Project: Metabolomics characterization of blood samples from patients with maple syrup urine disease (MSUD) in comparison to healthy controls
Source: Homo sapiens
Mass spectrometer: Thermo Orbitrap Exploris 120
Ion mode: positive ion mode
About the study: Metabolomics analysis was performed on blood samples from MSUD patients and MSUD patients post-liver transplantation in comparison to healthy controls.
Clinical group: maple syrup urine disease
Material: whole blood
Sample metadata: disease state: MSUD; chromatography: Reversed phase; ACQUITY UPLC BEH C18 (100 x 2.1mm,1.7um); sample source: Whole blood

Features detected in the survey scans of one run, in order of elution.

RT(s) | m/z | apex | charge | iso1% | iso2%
107 | 435.199 | 1.5e5 | - | - | -
107 | 392.228 | 1.5e5 | - | - | -
107 | 311.149 | 1.4e5 | - | - | -
107 | 493.241 | 1.0e5 | - | - | -
107 | 388.233 | 2.7e5 | - | - | -
107 | 430.243 | 2.1e5 | - | - | -
107 | 363.177 | 1.9e5 | - | - | -
107 | 258.170 | 1.9e5 | - | - | -
107 | 432.259 | 1.8e5 | - | - | -
107 | 353.195 | 1.5e5 | - | - | -
107 | 313.201 | 1.2e5 | - | - | -
107 | 369.263 | 1.2e5 | - | - | -
107 | 423.235 | 4.8e5 | 1 | 23 | -
107 | 422.311 | 3.6e5 | - | - | -
107 | 328.212 | 2.6e5 | - | - | -
107 | 512.335 | 1.7e5 | - | - | -
107 | 383.243 | 1.7e5 | - | - | -
107 | 342.191 | 1.7e5 | - | - | -
107 | 444.259 | 1.6e5 | - | - | -
107 | 420.259 | 1.6e5 | - | - | -
107 | 381.227 | 1.6e5 | - | - | -
107 | 349.162 | 1.6e5 | - | - | -
107 | 272.186 | 1.5e5 | - | - | -
107 | 439.209 | 1.4e5 | - | - | -
107 | 397.222 | 1.3e5 | - | - | -
107 | 120.026 | 1.3e5 | - | - | -
107 | 405.188 | 1.1e5 | - | - | -
107 | 399.238 | 1.1e5 | - | - | -
107 | 326.196 | 1.1e5 | - | - | -
107 | 317.211 | 1.1e5 | - | - | -
107 | 481.241 | 9.6e4 | - | - | -
107 | 165.127 | 9.0e4 | - | - | -
107 | 350.254 | 3.7e5 | - | - | -
107 | 257.057 | 2.7e5 | - | - | -
107 | 299.185 | 2.3e5 | - | - | -
107 | 225.149 | 1.8e5 | - | - | -
107 | 321.167 | 1.4e5 | - | - | -
107 | 199.133 | 1.3e5 | - | - | -
107 | 179.143 | 1.3e5 | - | - | -
107 | 307.190 | 1.2e5 | - | - | -
107 | 370.295 | 1.1e5 | - | - | -
107 | 444.223 | 1.0e5 | - | - | -
107 | 428.228 | 1.0e5 | - | - | -
107 | 488.286 | 9.7e4 | - | - | -
108 | 214.180 | 1.3e6 | 1 | 12 | -
108 | 386.254 | 3.3e5 | - | - | -
108 | 227.201 | 2.3e5 | - | - | -
108 | 362.217 | 2.2e5 | - | - | -
108 | 158.986 | 1.7e5 | - | - | -
108 | 302.305 | 1.4e5 | - | - | -
108 | 379.210 | 1.3e5 | - | - | -
108 | 265.180 | 9.0e4 | - | - | -
108 | 343.211 | 3.7e5 | - | - | -
108 | 372.238 | 2.5e5 | - | - | -
108 | 243.159 | 1.8e5 | - | - | -
108 | 318.227 | 1.6e5 | - | - | -
108 | 460.290 | 1.5e5 | - | - | -
108 | 435.235 | 1.3e5 | - | - | -
108 | 284.186 | 1.3e5 | - | - | -
108 | 392.264 | 1.2e5 | - | - | -
108 | 472.254 | 1.1e5 | - | - | -
108 | 411.237 | 1.0e5 | - | - | -
108 | 474.306 | 9.0e4 | - | - | -
108 | 344.243 | 3.5e5 | - | - | -
108 | 422.326 | 3.0e5 | - | - | -
108 | 302.115 | 2.4e5 | - | - | -
108 | 112.519 | 2.0e5 | - | - | -
108 | 274.084 | 2.0e5 | - | - | -
108 | 251.164 | 1.8e5 | - | - | -
108 | 365.232 | 1.8e5 | - | - | -
108 | 334.222 | 1.7e5 | - | - | -
108 | 370.222 | 1.7e5 | - | - | -
108 | 346.259 | 1.5e5 | - | - | -
108 | 477.245 | 1.2e5 | - | - | -
108 | 335.183 | 1.2e5 | - | - | -
108 | 329.150 | 1.1e5 | - | - | -
108 | 449.214 | 1.1e5 | - | - | -
108 | 479.261 | 1.1e5 | - | - | -
108 | 279.039 | 9.8e4 | - | - | -
109 | 372.311 | 7.8e5 | 1 | 22 | -
109 | 181.086 | 3.5e5 | - | - | -
109 | 227.164 | 3.5e5 | - | - | -
109 | 391.209 | 2.3e5 | - | - | -
109 | 374.254 | 2.3e5 | - | - | -
109 | 197.154 | 2.2e5 | - | - | -
109 | 430.280 | 2.0e5 | - | - | -
109 | 236.162 | 2.0e5 | - | - | -
109 | 281.175 | 1.9e5 | - | - | -
109 | 414.249 | 1.8e5 | - | - | -
109 | 345.145 | 1.7e5 | - | - | -
109 | 419.203 | 1.4e5 | - | - | -
109 | 223.096 | 5.7e5 | - | - | -
109 | 398.326 | 4.4e5 | 1 | 27 | -
109 | 300.290 | 2.0e5 | - | - | -
109 | 446.311 | 2.0e5 | - | - | -
109 | 534.283 | 1.8e5 | - | - | -
109 | 300.217 | 1.6e5 | - | - | -
109 | 215.164 | 1.5e5 | - | - | -
109 | 90.008 | 1.4e5 | - | - | -
109 | 355.212 | 1.3e5 | - | - | -
